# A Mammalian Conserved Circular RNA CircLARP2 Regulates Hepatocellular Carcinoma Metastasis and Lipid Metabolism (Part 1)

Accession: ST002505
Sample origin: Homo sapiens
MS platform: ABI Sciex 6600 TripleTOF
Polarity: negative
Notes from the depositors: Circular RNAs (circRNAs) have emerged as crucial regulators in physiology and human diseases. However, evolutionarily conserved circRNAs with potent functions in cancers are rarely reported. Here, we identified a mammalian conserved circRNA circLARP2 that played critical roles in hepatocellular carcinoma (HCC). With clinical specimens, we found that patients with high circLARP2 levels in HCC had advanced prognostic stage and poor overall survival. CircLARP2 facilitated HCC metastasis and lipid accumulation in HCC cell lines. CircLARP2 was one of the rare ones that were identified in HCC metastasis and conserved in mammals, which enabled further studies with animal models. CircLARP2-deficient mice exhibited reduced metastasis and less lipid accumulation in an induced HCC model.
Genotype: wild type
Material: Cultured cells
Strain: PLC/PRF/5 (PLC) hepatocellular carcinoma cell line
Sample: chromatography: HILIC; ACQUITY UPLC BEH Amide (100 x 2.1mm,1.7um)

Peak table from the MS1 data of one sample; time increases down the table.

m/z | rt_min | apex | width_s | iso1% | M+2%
307.113 | 0.88 | 2.2e5 | 5 | - | -
332.017 | 0.88 | 2.2e5 | 5 | - | -
716.889 | 0.88 | 2.2e5 | 5 | - | -
255.115 | 0.88 | 2.1e5 | 4 | - | -
405.002 | 0.88 | 1.8e5 | 5 | - | -
624.939 | 0.88 | 1.6e5 | 4 | - | -
240.974 | 0.88 | 1.6e5 | 6 | - | -
235.098 | 0.88 | 1.5e5 | 3 | - | -
457.990 | 0.88 | 1.5e5 | 4 | - | -
315.064 | 0.88 | 1.5e5 | 4 | - | -
764.812 | 0.88 | 1.2e5 | 7 | - | -
212.921 | 0.88 | 1.2e5 | 5 | - | -
337.989 | 0.88 | 1.1e5 | 5 | - | -
586.859 | 0.88 | 9.7e4 | 7 | - | -
201.038 | 0.90 | 1.2e6 | 11 | - | -
445.077 | 0.90 | 8.9e5 | 5 | - | -
258.024 | 0.90 | 3.9e5 | 5 | - | -
280.909 | 0.90 | 3.4e5 | 7 | - | -
335.112 | 0.90 | 2.6e5 | 4 | - | -
664.875 | 0.90 | 2.4e5 | 5 | - | -
680.849 | 0.90 | 2.3e5 | 5 | - | -
732.863 | 0.90 | 1.9e5 | 4 | - | -
784.876 | 0.90 | 1.9e5 | 4 | - | -
800.850 | 0.90 | 1.9e5 | 4 | - | -
772.800 | 0.90 | 1.8e5 | 6 | - | -
816.824 | 0.90 | 1.4e5 | 5 | - | -
640.913 | 0.90 | 1.1e5 | 5 | - | -
271.078 | 0.92 | 3.8e5 | 5 | - | -
596.887 | 0.92 | 3.2e5 | 5 | - | -
528.899 | 0.92 | 2.7e5 | 6 | - | -
636.825 | 0.92 | 2.7e5 | 8 | - | -
500.847 | 0.92 | 2.6e5 | 5 | - | -
460.912 | 0.92 | 2.5e5 | 6 | - | -
612.861 | 0.92 | 2.1e5 | 5 | - | -
748.837 | 0.92 | 1.9e5 | 7 | - | -
511.098 | 0.92 | 1.5e5 | 6 | - | -
241.088 | 0.92 | 1.2e5 | 6 | - | -
720.787 | 0.92 | 1.1e5 | 7 | - | -
575.111 | 0.92 | 1.1e5 | 7 | - | -
420.976 | 0.92 | 1.1e5 | 4 | - | -
708.902 | 0.92 | 9.8e4 | 6 | - | -
425.144 | 0.92 | 9.8e4 | 4 | - | -
392.924 | 0.93 | 2.0e5 | 8 | - | -
432.859 | 0.93 | 1.9e5 | 7 | - | -
364.871 | 0.93 | 1.7e5 | 7 | - | -
224.057 | 0.93 | 1.5e5 | 5 | - | -
544.873 | 0.93 | 1.5e5 | 5 | - | -
232.099 | 0.93 | 1.1e5 | 5 | - | -
313.121 | 0.93 | 1.0e5 | 5 | - | -
628.835 | 0.93 | 1.0e5 | 4 | - | -
572.925 | 0.93 | 9.6e4 | 5 | - | -
436.950 | 0.93 | 9.5e4 | 4 | - | -
249.024 | 0.95 | 9.1e5 | 6 | 13 | -
242.177 | 0.95 | 4.9e5 | 6 | 17 | -
253.088 | 0.95 | 4.5e5 | 7 | 20 | -
225.056 | 0.95 | 4.2e5 | 7 | 17 | -
299.100 | 0.95 | 1.5e5 | 6 | - | -
217.012 | 0.95 | 1.4e5 | 7 | - | -
300.089 | 0.95 | 1.1e5 | 7 | - | -
232.045 | 0.97 | 2.6e5 | 6 | - | -
282.078 | 0.97 | 9.9e4 | 7 | - | -
263.879 | 0.99 | 2.7e5 | 5 | - | -
265.876 | 0.99 | 1.9e5 | 5 | - | -
211.041 | 0.99 | 1.5e5 | 7 | - | -
211.077 | 0.99 | 1.5e5 | 6 | - | -
223.077 | 0.99 | 1.4e5 | 7 | - | -
237.093 | 1.01 | 2.3e5 | 7 | - | -
270.078 | 1.01 | 2.1e5 | 7 | - | -
464.279 | 1.01 | 2.0e5 | 6 | - | -
213.056 | 1.01 | 1.3e5 | 7 | - | -
343.136 | 1.01 | 1.2e5 | 7 | 24 | -
374.247 | 1.02 | 9.2e5 | 7 | 24 | 4
420.252 | 1.02 | 3.7e5 | 7 | 26 | -
225.093 | 1.04 | 7.7e5 | 7 | 17 | -
223.041 | 1.04 | 1.9e5 | 6 | 19 | -
298.073 | 1.04 | 1.4e5 | 11 | - | -
488.241 | 1.04 | 1.3e5 | 7 | 31 | -
304.049 | 1.08 | 5.2e5 | 6 | 17 | 9
239.109 | 1.08 | 1.7e5 | 6 | 16 | -
293.177 | 1.11 | 8.0e5 | 6 | 21 | -
239.130 | 1.11 | 5.7e5 | 6 | 16 | -
239.072 | 1.11 | 4.8e5 | 6 | 17 | -
236.106 | 1.11 | 4.2e5 | 6 | 13 | -
221.155 | 1.11 | 2.6e5 | 6 | 14 | -
297.154 | 1.11 | 2.6e5 | 9 | 18 | -
220.147 | 1.11 | 2.3e5 | 6 | - | -
361.165 | 1.11 | 1.4e5 | 6 | 25 | -
333.137 | 1.11 | 1.1e5 | 7 | - | -
465.292 | 1.11 | 9.3e4 | 7 | - | -
301.161 | 1.13 | 1.0e6 | 6 | 13 | 4
267.173 | 1.13 | 3.3e5 | 6 | 17 | -
369.148 | 1.13 | 2.5e5 | 6 | 22 | -
312.127 | 1.13 | 1.4e5 | 7 | - | -
223.182 | 1.13 | 1.1e5 | 6 | - | -
244.139 | 1.13 | 1.1e5 | 5 | - | -
359.119 | 1.13 | 9.7e4 | 6 | - | -
248.010 | 1.13 | 9.6e4 | 27 | - | -
390.242 | 1.15 | 1.3e5 | 7 | 27 | -
247.077 | 1.15 | 1.3e5 | 7 | 21 | -
277.186 | 1.15 | 1.2e5 | 11 | 21 | -
341.147 | 1.17 | 2.0e5 | 5 | 17 | -
208.954 | 1.17 | 1.1e5 | 26 | - | -
218.983 | 1.18 | 4.6e5 | 84 | - | -
311.170 | 1.20 | 8.1e5 | 10 | 19 | 4
666.063 | 1.20 | 3.5e5 | 14 | 52 | 13
309.175 | 1.20 | 2.1e5 | 9 | 17 | -
264.068 | 1.22 | 1.9e5 | 13 | - | -
434.239 | 1.24 | 1.8e5 | 9 | 30 | -
353.202 | 1.24 | 1.7e5 | 9 | 14 | -
315.176 | 1.24 | 1.6e5 | 8 | - | -
619.292 | 1.26 | 5.4e5 | 10 | 34 | -
555.275 | 1.26 | 2.3e5 | 9 | 31 | -
568.271 | 1.26 | 1.3e5 | 10 | 55 | -
291.201 | 1.26 | 1.1e5 | 15 | - | -
268.099 | 1.28 | 1.5e5 | 6 | 18 | -
397.228 | 1.28 | 1.2e5 | 9 | 21 | -
329.156 | 1.29 | 1.4e5 | 9 | 24 | -
586.318 | 1.31 | 3.7e5 | 8 | 29 | -
345.134 | 1.31 | 2.5e5 | 6 | 14 | -
398.268 | 1.31 | 1.5e5 | 8 | 27 | -
410.239 | 1.31 | 1.3e5 | 9 | 28 | -
422.946 | 1.31 | 9.9e4 | 54 | - | -
526.296 | 1.31 | 9.8e4 | 7 | 24 | -
277.146 | 1.33 | 1.0e6 | 6 | 17 | -
386.239 | 1.33 | 1.3e5 | 9 | 24 | -
293.181 | 1.35 | 6.2e5 | 9 | 17 | 6
498.265 | 1.35 | 3.7e5 | 9 | 30 | -
526.260 | 1.35 | 1.5e5 | 7 | 26 | -
286.971 | 1.35 | 1.4e5 | 70 | - | -
595.292 | 1.35 | 9.8e4 | 13 | 36 | -
325.186 | 1.36 | 1.2e6 | 10 | 19 | 4
304.045 | 1.36 | 1.8e5 | 7 | - | -
427.287 | 1.38 | 1.8e5 | 7 | 44 | -
248.166 | 1.40 | 1.9e5 | 6 | - | -
305.217 | 1.40 | 1.4e5 | 17 | - | -
227.202 | 1.40 | 1.4e5 | 10 | - | -
222.050 | 1.40 | 9.4e4 | 62 | - | -
512.301 | 1.42 | 8.1e5 | 9 | 22 | 4
452.280 | 1.42 | 3.3e5 | 7 | 20 | -
640.329 | 1.42 | 2.9e5 | 8 | - | -
462.882 | 1.42 | 1.1e5 | 53 | - | -
680.321 | 1.43 | 4.1e5 | 9 | 37 | -
748.309 | 1.43 | 1.8e5 | 9 | 44 | -
367.217 | 1.43 | 1.1e5 | 9 | - | -
552.312 | 1.45 | 8.8e5 | 9 | 36 | 8
621.307 | 1.45 | 5.5e5 | 10 | 40 | -
742.286 | 1.45 | 1.0e5 | 11 | - | -
571.291 | 1.47 | 2.9e5 | 10 | - | -
566.312 | 1.47 | 2.8e5 | 7 | 34 | -
224.804 | 1.47 | 1.8e5 | 74 | - | -
262.146 | 1.47 | 1.3e5 | 6 | - | -
226.802 | 1.47 | 1.2e5 | 44 | - | -
528.289 | 1.47 | 9.9e4 | 5 | - | -
609.403 | 1.47 | 9.7e4 | 10 | - | -
606.305 | 1.49 | 3.7e5 | 10 | 33 | -
253.218 | 1.49 | 3.3e5 | 7 | - | -
654.238 | 1.49 | 2.5e5 | 9 | - | -
620.263 | 1.49 | 2.4e5 | 6 | 36 | -
674.293 | 1.49 | 2.2e5 | 7 | 40 | -
582.240 | 1.49 | 1.8e5 | 6 | - | -
728.244 | 1.49 | 1.8e5 | 7 | - | -
722.226 | 1.49 | 1.7e5 | 9 | - | -
790.214 | 1.49 | 9.7e4 | 6 | - | -
592.268 | 1.50 | 7.9e5 | 7 | 31 | 7
221.155 | 1.50 | 2.3e5 | 7 | - | -
656.321 | 1.50 | 2.2e5 | 9 | 38 | -
616.328 | 1.50 | 2.1e5 | 7 | 39 | -
337.207 | 1.50 | 2.0e5 | 7 | - | -
327.234 | 1.50 | 1.9e5 | 7 | - | -
539.251 | 1.50 | 1.4e5 | 6 | - | -
354.959 | 1.50 | 1.3e5 | 33 | - | -
736.264 | 1.50 | 1.1e5 | 6 | - | -
724.309 | 1.50 | 1.0e5 | 5 | - | -
668.276 | 1.50 | 1.0e5 | 6 | - | -
682.236 | 1.50 | 1.0e5 | 6 | - | -
339.201 | 1.52 | 1.1e6 | 10 | 20 | 6
528.311 | 1.52 | 5.8e5 | 9 | 34 | -
362.239 | 1.52 | 3.1e5 | 7 | - | -
660.256 | 1.52 | 2.5e5 | 9 | 38 | -
572.295 | 1.52 | 1.1e5 | 7 | - | -
450.265 | 1.54 | 1.2e6 | 9 | 27 | -
303.234 | 1.54 | 1.2e5 | 11 | - | -
478.260 | 1.56 | 2.5e5 | 9 | 32 | -
518.252 | 1.56 | 2.0e5 | 9 | - | -
483.275 | 1.56 | 1.4e5 | 10 | - | -
407.189 | 1.56 | 1.2e5 | 10 | - | -
254.918 | 1.56 | 1.0e5 | 28 | - | -
698.227 | 1.56 | 1.0e5 | 7 | - | -
528.275 | 1.58 | 9.8e5 | 7 | 32 | 7
485.285 | 1.58 | 8.3e5 | 9 | 38 | -
568.268 | 1.58 | 5.0e5 | 7 | 27 | -
504.312 | 1.58 | 4.1e5 | 9 | - | -
554.328 | 1.58 | 3.3e5 | 9 | 34 | 32
682.337 | 1.58 | 1.7e5 | 7 | - | -
636.256 | 1.58 | 1.4e5 | 11 | - | -
632.321 | 1.58 | 1.2e5 | 10 | - | -
558.239 | 1.58 | 1.2e5 | 7 | - | -
343.207 | 1.58 | 1.0e5 | 9 | - | -
750.324 | 1.58 | 9.3e4 | 6 | - | -
596.263 | 1.59 | 1.5e5 | 7 | - | -
630.239 | 1.59 | 1.2e5 | 7 | - | -
456.243 | 1.59 | 1.1e5 | 9 | - | -
504.868 | 1.59 | 9.3e4 | 17 | - | -
526.317 | 1.61 | 2.9e5 | 9 | 32 | -
577.279 | 1.61 | 1.2e5 | 9 | - | -
594.284 | 1.61 | 1.1e5 | 10 | - | -
509.291 | 1.63 | 9.5e5 | 9 | 27 | 6
526.296 | 1.63 | 8.1e5 | 9 | 36 | -
522.286 | 1.63 | 3.3e5 | 14 | 33 | -
250.146 | 1.63 | 3.2e5 | 6 | - | -
381.233 | 1.63 | 1.7e5 | 7 | - | -
408.254 | 1.63 | 1.6e5 | 10 | - | -
407.330 | 1.63 | 1.0e5 | 6 | - | -
466.296 | 1.63 | 1.0e5 | 10 | - | -
554.291 | 1.65 | 2.9e5 | 8 | 33 | -
544.268 | 1.65 | 1.2e5 | 11 | - | -
476.280 | 1.67 | 4.8e5 | 10 | 24 | -
452.925 | 1.67 | 1.0e5 | 49 | - | -
504.276 | 1.67 | 9.9e4 | 8 | - | -
348.942 | 1.67 | 9.4e4 | 45 | - | -
552.333 | 1.70 | 5.3e5 | 11 | 31 | -
623.323 | 1.70 | 2.3e5 | 13 | - | -
284.224 | 1.70 | 1.9e5 | 7 | 21 | -
249.150 | 1.72 | 1.0e6 | 8 | 14 | -
530.327 | 1.72 | 1.8e5 | 12 | 37 | -
492.312 | 1.72 | 1.7e5 | 9 | - | -
590.349 | 1.74 | 6.5e5 | 15 | 31 | 7
510.322 | 1.74 | 2.3e5 | 10 | 22 | -
473.285 | 1.76 | 6.9e5 | 10 | 29 | -
450.301 | 1.76 | 9.9e4 | 10 | - | -
464.281 | 1.78 | 2.2e5 | 10 | 32 | -
321.212 | 1.78 | 1.9e5 | 9 | - | -
644.854 | 1.78 | 9.3e4 | 17 | - | -
248.910 | 1.79 | 1.0e5 | 19 | - | -
529.222 | 1.81 | 2.6e5 | 8 | 38 | 38
808.459 | 1.81 | 1.8e5 | 11 | 46 | -
539.251 | 1.83 | 5.2e5 | 7 | - | -
552.312 | 1.83 | 1.1e5 | 8 | - | -
502.296 | 1.85 | 3.5e5 | 17 | 36 | -
444.335 | 1.85 | 3.3e5 | 7 | - | -
493.245 | 1.85 | 1.8e5 | 10 | - | -
446.090 | 1.85 | 1.8e5 | 7 | - | -
391.137 | 1.85 | 1.7e5 | 6 | - | -
519.254 | 1.85 | 1.5e5 | 17 | - | -
337.144 | 1.85 | 1.3e5 | 6 | - | -
347.173 | 1.87 | 9.7e5 | 6 | 18 | -
255.234 | 1.87 | 8.6e5 | 10 | 23 | -
529.283 | 1.87 | 6.7e5 | 11 | 37 | -
568.328 | 1.87 | 4.1e5 | 9 | 30 | -
301.167 | 1.87 | 3.9e5 | 7 | - | -
670.292 | 1.87 | 3.4e5 | 9 | 47 | -
738.280 | 1.87 | 3.4e5 | 9 | 34 | -
417.137 | 1.87 | 3.1e5 | 6 | 24 | -
812.284 | 1.87 | 1.9e5 | 10 | - | -
436.062 | 1.87 | 1.6e5 | 5 | - | -
656.249 | 1.87 | 1.3e5 | 13 | - | -
508.307 | 1.87 | 1.1e5 | 6 | - | -
676.308 | 1.88 | 7.0e5 | 9 | 27 | -
806.267 | 1.88 | 3.6e5 | 9 | 27 | -
744.296 | 1.88 | 3.2e5 | 9 | 44 | -
530.306 | 1.88 | 2.2e5 | 6 | - | -
616.365 | 1.88 | 2.0e5 | 8 | - | -
557.323 | 1.88 | 1.9e5 | 12 | - | -
874.254 | 1.88 | 1.7e5 | 9 | - | -
598.292 | 1.88 | 1.4e5 | 7 | - | -
449.269 | 1.88 | 1.3e5 | 12 | - | -
1103.655 | 1.88 | 1.2e5 | 4 | - | -
942.242 | 1.88 | 1.1e5 | 5 | - | -
734.266 | 1.88 | 1.0e5 | 13 | - | -
422.269 | 1.90 | 1.8e5 | 12 | - | -
416.282 | 1.92 | 5.7e5 | 8 | 29 | -
406.253 | 1.92 | 1.6e5 | 5 | - | -
383.329 | 1.94 | 2.5e5 | 8 | - | -
534.322 | 1.94 | 1.8e5 | 11 | - | -
470.351 | 1.94 | 1.7e5 | 9 | - | -
1061.683 | 1.94 | 1.4e5 | 9 | 99 | -
1129.671 | 1.94 | 1.4e5 | 8 | - | -
329.032 | 1.94 | 1.4e5 | 129 | - | -
395.249 | 1.94 | 1.4e5 | 8 | - | -
751.437 | 1.94 | 1.3e5 | 11 | - | -
281.250 | 1.96 | 1.0e6 | 12 | 16 | -
480.276 | 1.96 | 3.4e5 | 7 | - | -
702.324 | 1.97 | 8.1e5 | 10 | 34 | 14
594.344 | 1.97 | 6.7e5 | 9 | 39 | -
556.321 | 1.97 | 3.7e5 | 7 | - | -
624.307 | 1.97 | 2.0e5 | 8 | - | -
618.317 | 1.97 | 1.5e5 | 7 | - | -
335.228 | 1.97 | 1.1e5 | 8 | - | -
238.892 | 1.97 | 9.2e4 | 18 | - | -
520.268 | 1.99 | 5.4e5 | 8 | 23 | -
764.295 | 1.99 | 5.2e5 | 8 | 41 | -
696.307 | 1.99 | 4.6e5 | 9 | 42 | -
770.312 | 1.99 | 4.4e5 | 9 | 33 | -
832.283 | 1.99 | 3.9e5 | 10 | 26 | -
838.299 | 1.99 | 2.6e5 | 11 | - | -
1087.697 | 1.99 | 2.3e5 | 7 | 63 | -
900.269 | 1.99 | 2.2e5 | 9 | - | -
528.312 | 1.99 | 2.1e5 | 12 | - | -
1155.686 | 1.99 | 1.5e5 | 7 | 68 | -
583.339 | 1.99 | 1.5e5 | 9 | - | -
968.257 | 1.99 | 1.4e5 | 10 | - | -
582.239 | 1.99 | 1.3e5 | 10 | - | -
718.297 | 1.99 | 1.2e5 | 5 | - | -
558.317 | 1.99 | 1.2e5 | 5 | - | -
1223.673 | 1.99 | 1.2e5 | 6 | - | -
650.227 | 1.99 | 1.2e5 | 4 | - | -
566.595 | 1.99 | 1.1e5 | 7 | - | -
397.308 | 1.99 | 1.0e5 | 8 | - | -
692.295 | 1.99 | 9.2e4 | 9 | - | -
588.256 | 2.01 | 1.5e5 | 8 | - | -
409.345 | 2.03 | 7.1e5 | 8 | 29 | -
667.311 | 2.03 | 1.9e5 | 11 | - | -
477.333 | 2.03 | 1.3e5 | 7 | - | -
392.282 | 2.03 | 1.3e5 | 7 | - | -
390.270 | 2.05 | 4.1e5 | 9 | 26 | -
642.381 | 2.05 | 1.2e5 | 8 | - | -
999.645 | 2.05 | 1.2e5 | 7 | - | -
735.298 | 2.05 | 1.0e5 | 8 | - | -
421.265 | 2.05 | 1.0e5 | 9 | - | -
614.272 | 2.06 | 4.7e5 | 10 | 30 | -
574.279 | 2.06 | 1.8e5 | 9 | 35 | -
447.277 | 2.06 | 1.6e5 | 7 | 31 | -
546.284 | 2.08 | 1.2e6 | 9 | 30 | -
506.292 | 2.08 | 1.2e6 | 9 | 29 | 6
608.255 | 2.08 | 3.1e5 | 10 | 25 | -
676.243 | 2.08 | 2.8e5 | 9 | 36 | -
744.231 | 2.08 | 1.7e5 | 9 | 33 | -
437.248 | 2.08 | 1.7e5 | 7 | 29 | 35
750.247 | 2.08 | 1.3e5 | 11 | - | -
630.239 | 2.08 | 1.1e5 | 6 | - | -
812.217 | 2.08 | 9.6e4 | 9 | - | -
682.260 | 2.10 | 2.1e5 | 10 | 35 | -
536.254 | 2.10 | 1.7e5 | 7 | - | -
623.382 | 2.10 | 1.1e5 | 7 | - | -
464.317 | 2.12 | 8.0e5 | 10 | 25 | -
664.423 | 2.12 | 3.1e5 | 10 | 41 | -
592.326 | 2.12 | 2.3e5 | 8 | - | -
554.327 | 2.12 | 1.2e5 | 12 | - | -
407.259 | 2.14 | 5.1e5 | 15 | 24 | -
592.364 | 2.14 | 1.7e5 | 14 | - | -
660.314 | 2.14 | 1.0e5 | 10 | - | -
371.239 | 2.19 | 1.7e5 | 10 | 25 | -
691.401 | 2.21 | 1.0e5 | 10 | 56 | -
299.203 | 2.21 | 9.3e4 | 5 | - | -
526.354 | 2.23 | 6.2e5 | 9 | 31 | -
550.354 | 2.23 | 6.1e5 | 10 | 32 | -
466.333 | 2.23 | 2.7e5 | 9 | 31 | -
293.177 | 2.23 | 1.4e5 | 9 | - | -
368.282 | 2.23 | 1.2e5 | 11 | - | -
511.306 | 2.23 | 1.0e5 | 10 | - | -
701.431 | 2.23 | 9.5e4 | 7 | 55 | -
655.425 | 2.24 | 4.8e5 | 9 | 41 | 12
314.227 | 2.24 | 3.6e5 | 7 | 22 | 45
554.349 | 2.24 | 3.2e5 | 18 | - | -
324.256 | 2.24 | 3.1e5 | 6 | - | -
640.249 | 2.24 | 3.0e5 | 7 | 22 | -
490.333 | 2.24 | 2.6e5 | 10 | 28 | -
708.236 | 2.24 | 1.9e5 | 7 | 28 | -
311.170 | 2.24 | 1.7e5 | 11 | 22 | -
204.957 | 2.24 | 1.5e5 | 13 | - | -
770.207 | 2.24 | 1.4e5 | 7 | - | -
325.186 | 2.24 | 1.4e5 | 12 | 21 | -
339.201 | 2.24 | 1.2e5 | 7 | - | -
373.261 | 2.24 | 9.6e4 | 6 | - | -
363.232 | 2.24 | 9.4e4 | 7 | - | -
265.149 | 2.26 | 5.7e5 | 10 | 11 | -
572.261 | 2.26 | 5.1e5 | 7 | 26 | -
566.244 | 2.26 | 3.5e5 | 7 | 27 | -
409.275 | 2.26 | 3.5e5 | 13 | 27 | -
634.232 | 2.26 | 3.2e5 | 7 | 27 | -
413.248 | 2.26 | 2.9e5 | 6 | 26 | 31
423.277 | 2.26 | 2.6e5 | 6 | 27 | -
702.220 | 2.26 | 2.4e5 | 7 | 32 | -
415.265 | 2.26 | 1.5e5 | 8 | 22 | -
422.947 | 2.26 | 1.1e5 | 30 | - | -
690.438 | 2.26 | 1.1e5 | 12 | 44 | -
588.227 | 2.26 | 1.1e5 | 6 | - | -
494.244 | 2.28 | 2.0e5 | 7 | 26 | 33
294.886 | 2.28 | 1.7e5 | 55 | - | -
552.370 | 2.31 | 4.5e5 | 10 | 34 | -
368.891 | 2.31 | 1.7e5 | 58 | - | -
492.348 | 2.31 | 1.6e5 | 9 | 35 | -
435.290 | 2.33 | 1.6e5 | 12 | - | -
580.364 | 2.33 | 1.5e5 | 11 | 36 | -
466.296 | 2.35 | 1.5e5 | 11 | 31 | -
312.256 | 2.37 | 1.4e5 | 9 | 22 | -
598.277 | 2.37 | 1.2e5 | 8 | 34 | -
530.289 | 2.39 | 2.7e5 | 10 | 31 | -
694.433 | 2.39 | 2.2e5 | 14 | 45 | -
358.244 | 2.48 | 1.3e5 | 9 | 29 | -
349.243 | 2.51 | 1.3e5 | 10 | 19 | -
334.253 | 2.55 | 1.1e5 | 9 | - | -
344.282 | 2.56 | 2.2e5 | 8 | 25 | -
497.398 | 2.56 | 1.2e5 | 9 | 30 | -
453.242 | 2.62 | 5.3e5 | 11 | 23 | -
521.230 | 2.62 | 1.6e5 | 11 | 24 | -
339.267 | 2.62 | 1.2e5 | 10 | - | -
351.267 | 2.64 | 4.7e5 | 10 | 20 | -
515.213 | 2.64 | 1.7e5 | 11 | 33 | -
583.201 | 2.64 | 1.3e5 | 10 | 26 | -
